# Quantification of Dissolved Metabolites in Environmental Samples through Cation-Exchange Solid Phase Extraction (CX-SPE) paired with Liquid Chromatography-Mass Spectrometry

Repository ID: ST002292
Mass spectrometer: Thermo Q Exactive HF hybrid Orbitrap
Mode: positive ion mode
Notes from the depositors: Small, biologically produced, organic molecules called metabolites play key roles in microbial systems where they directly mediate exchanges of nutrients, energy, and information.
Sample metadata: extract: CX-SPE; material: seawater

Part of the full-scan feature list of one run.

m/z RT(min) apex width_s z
82.946 8.22 1.8e4 29 -
189.074 8.22 1.7e4 14 -
112.040 8.24 2.3e4 21 -
188.092 8.24 1.9e4 15 -
154.098 8.25 6.1e4 5 -
167.093 8.25 4.3e4 8 -
216.124 8.25 3.5e4 18 -
202.108 8.25 3.3e4 21 -
101.108 8.25 2.7e4 8 -
243.134 8.25 2.4e4 30 -
110.080 8.25 2.2e4 12 -
121.076 8.25 2.0e4 12 -
98.061 8.25 2.0e4 31 -
153.102 8.25 1.9e4 19 -
170.093 8.25 1.8e4 9 -
113.046 8.25 1.8e4 15 -
105.045 8.27 1.0e5 11 -
122.097 8.27 8.7e4 826 -
185.069 8.27 2.4e4 13 -
397.398 8.27 2.1e4 10 -
429.199 8.27 2.0e4 9 -
178.986 8.27 1.9e4 13 -
614.249 8.27 1.9e4 12 -
180.109 8.28 2.0e4 43 -
144.928 8.30 2.5e4 16 -
220.133 8.30 1.9e4 9 -
391.574 8.30 1.9e4 8 -
265.118 8.30 1.8e4 10 -
257.165 8.32 2.7e4 52 -
178.058 8.32 2.4e4 58 -
492.237 8.32 2.2e4 14 -
184.170 8.32 1.8e4 7 -
108.056 8.32 1.8e4 12 -
578.275 8.33 1.1e5 134 -
335.986 8.33 7.5e4 8 -
547.073 8.33 6.5e4 9 1
337.983 8.33 5.9e4 10 -
124.898 8.33 4.4e4 8 -
132.066 8.33 2.6e4 12 -
284.161 8.33 2.1e4 22 -
318.170 8.33 1.9e4 20 -
86.097 8.33 1.7e4 39 -
549.071 8.35 7.3e4 10 -
126.896 8.35 4.8e4 10 -
156.991 8.35 2.2e4 22 -
140.057 8.35 2.0e4 15 -
526.098 8.35 2.0e4 9 -
390.575 8.35 1.9e4 4 -
185.129 8.35 1.8e4 11 -
341.104 8.35 1.8e4 25 -
140.107 8.35 1.7e4 12 -
496.119 8.36 4.1e4 8 -
140.034 8.36 2.9e4 13 -
601.663 8.36 2.8e4 8 -
146.081 8.36 2.6e4 29 -
382.201 8.36 2.6e4 13 -
150.113 8.36 2.2e4 35 -
222.113 8.36 2.2e4 41 -
150.092 8.36 2.1e4 30 -
224.092 8.36 1.8e4 10 -
91.042 8.36 1.7e4 25 -
497.119 8.38 5.3e4 10 -
102.055 8.38 2.2e4 22 -
294.134 8.38 1.8e4 8 -
272.152 8.39 2.4e4 61 -
170.118 8.39 2.3e4 83 -
160.108 8.41 4.3e4 23 -
136.022 8.42 4.9e4 9 -
105.045 8.44 9.9e4 7 -
120.056 8.44 2.2e4 5 -
189.020 8.44 2.1e4 19 -
134.071 8.44 1.8e4 9 -
438.180 8.46 1.8e4 12 -
120.081 8.46 1.7e4 7 -
349.994 8.46 1.6e4 8 -
136.971 8.47 2.5e4 23 -
126.055 8.47 1.8e4 11 -
227.175 8.47 1.8e4 7 -
185.092 8.49 4.3e4 19 -
532.721 8.49 2.1e4 11 -
108.081 8.49 1.9e4 16 -
178.987 8.49 1.8e4 9 -
97.065 8.49 1.8e4 25 -
184.170 8.49 1.7e4 12 -
153.027 8.50 4.6e4 9 -
131.045 8.50 3.9e4 10 -
475.143 8.50 3.2e4 24 -
406.204 8.50 2.8e4 49 -
216.067 8.50 2.6e4 40 -
401.248 8.50 2.1e4 37 -
88.022 8.50 2.1e4 33 -
434.039 8.50 1.8e4 10 -
140.057 8.50 1.6e4 16 -
143.082 8.52 1.4e5 17 -
125.130 8.52 7.8e4 12 -
240.096 8.52 4.1e4 19 -
179.064 8.52 2.1e4 29 -
198.149 8.52 2.1e4 16 -
153.077 8.52 1.8e4 8 -
189.074 8.52 1.8e4 11 -
79.125 8.53 3.8e4 12 -
407.050 8.53 2.4e4 28 -
89.060 8.53 1.9e4 11 -
256.059 8.55 6.0e4 88 -
180.984 8.55 5.8e4 12 -
657.256 8.55 3.6e4 26 -
232.137 8.55 2.4e4 20 -
135.044 8.55 2.0e4 23 -
416.374 8.55 1.9e4 8 -
218.936 8.55 1.9e4 11 -
109.102 8.55 1.9e4 11 -
152.071 8.55 1.7e4 14 -
456.156 8.57 2.8e4 8 -
275.104 8.57 2.6e4 18 -
532.440 8.57 2.4e4 18 -
222.113 8.57 2.2e4 6 -
153.074 8.57 2.0e4 41 -
659.288 8.57 2.0e4 8 -
463.136 8.57 1.9e4 17 -
256.155 8.57 1.9e4 8 -
382.201 8.57 1.9e4 14 -
474.646 8.58 2.5e4 16 -
616.264 8.58 1.8e4 6 -
196.097 8.60 3.8e4 10 -
352.047 8.60 2.1e4 18 -
177.087 8.60 2.0e4 19 -
189.020 8.60 1.9e4 33 -
105.045 8.61 9.0e4 21 -
218.114 8.61 8.3e4 24 -
127.050 8.61 6.1e4 17 -
340.123 8.61 5.8e4 28 -
154.050 8.61 5.7e4 39 -
161.092 8.61 5.2e4 19 -
174.113 8.61 2.8e4 90 -
369.102 8.61 2.8e4 49 -
133.063 8.61 2.7e4 7 -
521.217 8.61 2.3e4 36 -
314.018 8.61 2.2e4 17 -
82.946 8.61 2.2e4 24 -
224.100 8.61 2.1e4 15 -
315.301 8.61 2.1e4 20 -
136.076 8.61 2.0e4 37 -
130.050 8.61 1.9e4 8 -
265.118 8.61 1.8e4 13 -
251.991 8.63 3.5e4 108 -
561.083 8.63 1.9e4 8 -
466.991 8.63 1.8e4 17 -
96.078 8.64 2.1e4 19 -
218.062 8.67 2.0e4 9 -
197.027 8.69 2.9e4 15 -
284.161 8.69 2.1e4 36 -
256.118 8.69 1.9e4 4 -
371.229 8.69 1.8e4 8 -
131.163 8.69 1.6e4 12 -
388.124 8.71 5.5e4 11 -
198.124 8.72 1.4e5 6 -
153.102 8.72 1.4e5 4 -
164.118 8.72 1.4e5 7 -
160.108 8.72 1.4e5 6 -
216.125 8.72 1.4e5 3 -
134.071 8.72 1.4e5 4 -
146.093 8.72 1.3e5 4 -
96.056 8.72 1.2e5 4 -
232.119 8.72 1.2e5 4 -
176.093 8.72 1.2e5 4 -
76.076 8.72 1.2e5 4 -
188.093 8.72 1.1e5 5 -
189.114 8.72 1.1e5 4 -
162.103 8.72 1.1e5 5 -
191.129 8.72 1.0e5 7 -
155.082 8.72 9.6e4 4 -
151.087 8.72 9.6e4 4 -
195.088 8.72 9.3e4 4 -
123.056 8.72 9.2e4 4 -
119.090 8.72 9.1e4 4 -
176.140 8.72 9.0e4 5 -
246.135 8.72 8.7e4 5 -
229.119 8.72 8.6e4 8 -
107.061 8.72 8.6e4 4 -
239.150 8.72 8.5e4 8 -
169.097 8.72 8.0e4 4 -
68.050 8.72 7.9e4 7 -
243.135 8.72 7.0e4 7 -
203.104 8.72 6.2e4 5 -
84.045 8.72 6.2e4 5 -
121.076 8.72 6.1e4 7 -
88.051 8.72 5.8e4 8 -
200.103 8.72 5.6e4 6 -
273.147 8.72 5.6e4 6 -
279.159 8.72 5.5e4 8 -
245.114 8.72 5.1e4 5 -
245.150 8.72 4.3e4 6 -
244.119 8.72 4.2e4 6 -
175.108 8.72 3.9e4 9 -
193.010 8.74 7.6e4 12 -
209.015 8.74 3.9e4 13 -
156.051 8.74 2.7e4 10 -
462.143 8.74 2.5e4 44 -
104.107 8.74 1.8e4 19 -
113.035 8.75 1.1e5 5 -
174.039 8.75 6.1e4 11 -
195.000 8.75 5.2e4 14 -
153.066 8.75 1.9e4 9 -
200.112 8.77 4.0e4 14 -
150.113 8.77 2.3e4 13 -
469.705 8.77 2.2e4 30 -
148.097 8.79 1.3e5 16 -
226.108 8.79 2.3e4 18 -
532.439 8.79 2.2e4 23 -
109.102 8.79 2.0e4 19 -
188.128 8.79 2.0e4 4 -
252.025 8.79 1.9e4 25 -
181.097 8.80 2.4e4 11 -
224.092 8.80 1.9e4 11 -
185.165 8.80 1.9e4 9 -
278.903 8.82 1.9e4 13 -
179.035 8.83 7.4e4 99 -
179.085 8.83 7.3e4 12 -
106.053 8.83 5.3e4 10 -
355.935 8.83 2.8e4 25 -
168.066 8.83 2.4e4 59 -
135.017 8.83 2.0e4 5 -
112.062 8.85 4.8e4 19 -
526.155 8.85 2.9e4 9 2
453.012 8.85 2.8e4 11 -
145.986 8.85 2.5e4 87 -
237.076 8.85 2.5e4 23 -
505.221 8.85 2.3e4 34 -
96.058 8.85 2.1e4 28 -
198.149 8.85 1.8e4 20 -
420.107 8.86 5.3e4 13 2
556.029 8.86 4.8e4 9 -
500.597 8.86 4.0e4 7 -
584.159 8.86 3.6e4 12 -
379.172 8.86 3.5e4 51 -
373.071 8.86 3.4e4 9 -
171.077 8.86 3.1e4 15 -
245.079 8.86 2.8e4 78 -
449.088 8.86 2.7e4 7 -
396.056 8.86 2.5e4 6 -
173.071 8.86 2.3e4 46 -
147.077 8.86 2.3e4 20 -
664.099 8.86 2.1e4 9 -
120.081 8.86 2.0e4 31 -
211.867 8.86 1.7e4 6 -
450.087 8.86 1.7e4 5 -
166.086 8.88 5.0e4 19 -
344.941 8.88 2.8e4 4 -
767.117 8.88 2.5e4 7 -
606.643 8.88 2.1e4 5 -
98.985 8.88 1.9e4 11 -
272.144 8.89 9.7e4 225 -
205.947 8.89 3.2e4 9 -
401.248 8.89 2.3e4 18 -
382.201 8.89 2.2e4 17 -
226.054 8.89 2.1e4 67 -
180.109 8.89 1.9e4 14 -
199.939 8.89 1.9e4 6 -
606.141 8.91 1.3e5 9 1
525.654 8.91 5.3e4 10 1
315.158 8.91 3.8e4 29 -
521.217 8.91 3.4e4 68 -
411.261 8.91 1.9e4 26 -
534.047 8.91 1.9e4 5 -
275.278 8.91 1.7e4 11 -
496.221 8.91 1.7e4 9 -
160.097 8.93 1.4e5 18 -
136.022 8.93 6.6e4 46 -
252.025 8.93 2.2e4 11 -
195.113 8.93 2.2e4 21 -
281.150 8.93 2.1e4 26 -
86.097 8.93 1.6e4 12 -
406.057 8.94 1.9e4 8 -
97.065 8.94 1.9e4 10 -
93.034 8.96 1.9e4 8 -
105.074 8.97 4.2e4 168 -
140.034 8.99 5.2e4 12 -
158.097 8.99 2.5e4 13 -
165.055 8.99 2.4e4 5 -
96.078 8.99 2.3e4 9 -
245.096 8.99 2.1e4 14 -
353.207 8.99 2.1e4 44 -
220.133 8.99 1.9e4 23 -
289.176 8.99 1.8e4 8 -
212.033 9.01 1.2e5 91 -
182.081 9.01 6.2e4 12 -
181.034 9.01 4.1e4 77 -
475.705 9.01 2.6e4 9 -
232.137 9.01 1.9e4 14 -
153.066 9.01 1.9e4 18 -
199.127 9.01 1.6e4 15 -
105.045 9.02 8.3e4 20 -
550.709 9.02 4.2e4 12 -
144.928 9.02 2.8e4 24 -
466.991 9.02 2.2e4 25 -
452.322 9.02 2.1e4 27 -
416.373 9.02 1.7e4 8 -
217.089 9.02 1.7e4 15 -
319.055 9.02 1.6e4 7 -
106.053 9.04 5.3e4 24 -
211.293 9.04 3.3e4 22 -
136.076 9.04 3.3e4 17 -
448.165 9.04 3.1e4 42 -
212.901 9.04 3.0e4 20 -
162.103 9.04 2.3e4 20 -
275.104 9.04 2.0e4 9 -
184.170 9.04 1.9e4 28 -
88.022 9.04 1.8e4 12 -
427.155 9.04 1.8e4 12 -
164.107 9.04 1.8e4 12 -
400.888 9.04 1.7e4 7 -
461.139 9.05 1.1e5 49 -
467.147 9.05 5.5e4 13 -
399.347 9.05 2.9e4 83 -
474.646 9.05 2.7e4 30 -
138.969 9.05 2.4e4 68 -
229.199 9.05 2.4e4 37 -
104.107 9.05 1.8e4 35 -
179.064 9.07 2.2e4 26 -
397.398 9.07 2.2e4 9 -
371.092 9.07 2.2e4 26 -
218.936 9.07 2.1e4 14 -
149.060 9.07 1.9e4 23 -
237.936 9.07 1.8e4 4 -
108.081 9.07 1.7e4 7 -
154.134 9.08 1.7e4 16 -
179.012 9.11 5.3e4 10 -
236.082 9.11 5.2e4 75 -
314.018 9.11 3.1e4 26 -
121.029 9.11 2.7e4 203 -
278.903 9.11 2.5e4 15 -
185.092 9.11 2.3e4 21 -
97.065 9.11 2.2e4 18 -
183.040 9.11 2.0e4 10 -
156.991 9.11 1.8e4 9 -
464.993 9.13 3.7e4 7 -
170.093 9.13 3.1e4 17 -
340.619 9.13 2.9e4 22 -
722.510 9.13 2.3e4 35 -
608.667 9.13 2.3e4 9 -
200.103 9.13 1.9e4 27 -
285.182 9.15 2.1e4 10 -
93.034 9.15 1.8e4 7 -
229.082 9.15 1.7e4 7 -
474.145 9.16 6.1e4 23 -
379.172 9.16 3.1e4 15 -
475.143 9.18 4.3e4 59 -
209.154 9.18 2.5e4 93 -
233.112 9.18 2.0e4 20 -
275.278 9.18 1.7e4 28 -
112.040 9.20 9.7e4 9 -
561.083 9.20 6.6e4 17 -
255.021 9.20 4.2e4 13 -
397.580 9.20 4.2e4 14 -
678.997 9.20 2.4e4 27 -
289.176 9.20 2.3e4 11 -
579.688 9.20 2.3e4 30 -
551.211 9.20 1.9e4 16 -
284.099 9.20 1.8e4 7 -
621.038 9.21 4.4e4 11 -
98.985 9.21 2.3e4 22 -
136.971 9.21 2.2e4 34 -
105.045 9.23 8.5e4 28 -
455.539 9.23 2.0e4 11 -
146.081 9.23 2.0e4 8 -
148.112 9.23 1.7e4 9 -
224.092 9.23 1.7e4 18 -
532.104 9.24 2.8e4 11 -
368.601 9.26 5.8e4 15 -
504.124 9.26 5.7e4 21 -
407.953 9.26 5.0e4 13 -
562.083 9.26 3.4e4 13 -
216.096 9.26 2.8e4 145 -
109.102 9.26 2.0e4 9 -
96.078 9.26 2.0e4 8 -
349.994 9.27 1.2e5 14 -
166.053 9.27 1.1e5 13 -
505.121 9.27 8.4e4 21 1
82.946 9.27 8.1e4 12 -
351.992 9.27 7.9e4 13 -
563.080 9.27 5.3e4 17 -
426.560 9.27 4.4e4 14 -
196.097 9.27 4.4e4 17 -
398.579 9.27 3.8e4 15 -
427.558 9.27 3.6e4 12 -
619.041 9.27 3.3e4 11 -
533.102 9.27 3.1e4 16 -
369.599 9.27 2.8e4 17 -
467.909 9.27 2.4e4 10 -
308.010 9.27 2.1e4 12 -
217.089 9.27 1.9e4 11 -
213.036 9.27 1.9e4 18 -
411.947 9.27 1.8e4 8 -
380.160 9.27 1.7e4 7 -
401.248 9.27 1.7e4 20 -
456.537 9.29 2.9e4 12 -
96.922 9.29 2.7e4 10 -
158.118 9.29 2.3e4 86 -
76.076 9.29 2.0e4 31 -
554.734 9.29 1.8e4 14 -
